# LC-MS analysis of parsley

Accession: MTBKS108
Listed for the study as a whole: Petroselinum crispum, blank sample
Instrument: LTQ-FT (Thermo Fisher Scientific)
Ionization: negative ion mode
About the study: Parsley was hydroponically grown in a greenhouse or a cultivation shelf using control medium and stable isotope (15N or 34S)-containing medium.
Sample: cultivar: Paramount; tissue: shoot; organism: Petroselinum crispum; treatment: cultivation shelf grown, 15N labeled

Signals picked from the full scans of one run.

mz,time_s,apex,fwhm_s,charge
494.9692,5481,5.2e4,53,1
711.3956,5507,5.4e4,24,1
697.3798,5510,2.0e4,27,1
753.4064,5566,2.5e4,21,1
1037.6586,5607,2.6e4,46,1
503.2783,5635,3.7e4,21,1
711.3961,5637,2.1e4,35,-
567.3435,5640,2.4e4,66,1
559.2913,5650,3.4e4,20,1
743.4221,5668,2.1e4,34,1
853.4815,5671,2.2e4,26,1
715.3825,5673,7.8e4,36,1
577.2689,5705,4.9e4,50,1
585.3065,5726,9.6e4,18,1
663.4258,5742,1.1e5,26,1
1078.7682,5747,2.3e4,21,1
1088.7967,5750,7.7e4,10,1
804.5058,5750,6.2e4,10,1
854.4882,5750,2.2e4,21,1
725.4111,5765,4.6e4,26,1
679.4057,5768,7.3e4,26,1
527.3226,5781,6.0e4,19,1
845.4847,5794,3.2e4,16,1
804.5060,5797,2.1e4,10,1
737.4112,5805,3.3e4,18,1
799.5004,5805,3.1e4,26,1
845.4842,5829,7.6e4,22,1
921.5369,5837,3.5e4,21,1
823.4847,5856,5.3e4,45,1
845.4841,5864,7.8e4,18,1
801.3705,5866,3.8e4,24,1
727.4269,5914,5.1e4,39,1
681.4216,5922,3.8e4,31,1
821.4698,5925,2.7e4,25,1
601.3384,5925,2.1e4,18,1
955.4968,5932,2.8e4,25,1
515.3225,5937,1.1e5,22,1
505.2939,5937,2.7e4,22,1
801.5162,5944,3.1e4,27,1
575.3227,5955,3.8e4,18,1
661.4107,5955,2.2e4,48,1
821.4696,5967,1.1e5,18,1
587.3225,5985,4.5e4,18,1
1088.7970,6006,6.5e4,19,1
599.4106,6006,4.3e4,22,1
805.5092,6006,2.5e4,27,1
955.4977,6009,2.6e4,17,1
997.5746,6011,6.7e4,32,1
701.4633,6011,2.8e4,16,1
804.5061,6013,5.4e4,24,-
707.4376,6018,8.0e4,21,1
869.5055,6020,3.9e4,10,1
821.4693,6022,1.0e5,15,1
743.4143,6025,3.2e4,19,1
799.5007,6025,2.2e4,22,1
679.5004,6037,5.4e4,16,1
765.4431,6039,2.8e4,16,1
529.3384,6044,4.6e4,12,1
519.3096,6044,3.1e4,12,1
729.4431,6046,2.8e4,12,1
821.4696,6051,2.9e4,14,1
473.3273,6051,2.2e4,14,1
454.2742,6051,2.2e4,38,-
412.3069,6058,2.5e4,12,1
995.5595,6060,3.2e4,17,1
821.4692,6070,4.4e4,12,1
454.2744,6073,2.3e4,37,-
891.4521,6073,2.1e4,12,1
797.4619,6075,5.0e4,15,1
823.4852,6085,2.5e4,24,1
537.3070,6100,8.4e4,12,1
871.5210,6102,9.3e4,12,1
1115.6027,6107,4.5e4,19,1
797.4618,6114,6.0e4,14,1
759.4693,6119,2.6e4,14,1
761.5790,6119,2.3e4,14,1
723.5272,6121,2.3e4,31,1
315.2541,6123,3.6e4,33,1
795.4462,6126,2.3e4,21,1
805.4746,6128,9.9e4,19,1
849.5070,6133,4.4e4,26,-
454.2743,6133,2.1e4,50,-
1017.5029,6147,2.5e4,14,1
1219.4685,6147,2.1e4,9,1
805.4746,6151,8.0e4,12,1
997.5755,6156,4.2e4,17,1
439.2837,6156,3.2e4,167,-
407.2655,6156,2.9e4,187,1
687.5784,6156,2.6e4,220,1
719.3908,6158,3.5e4,12,1
707.5322,6158,2.4e4,53,-
659.3696,6163,6.2e4,17,1
299.2592,6166,3.9e4,55,1
565.2392,6168,2.5e4,15,1
497.3481,6168,2.4e4,12,1
901.5119,6171,5.0e4,22,1
535.3641,6173,3.3e4,12,1
573.3239,6178,2.9e4,143,1
505.3385,6191,4.3e4,12,1
495.3096,6191,4.1e4,12,1
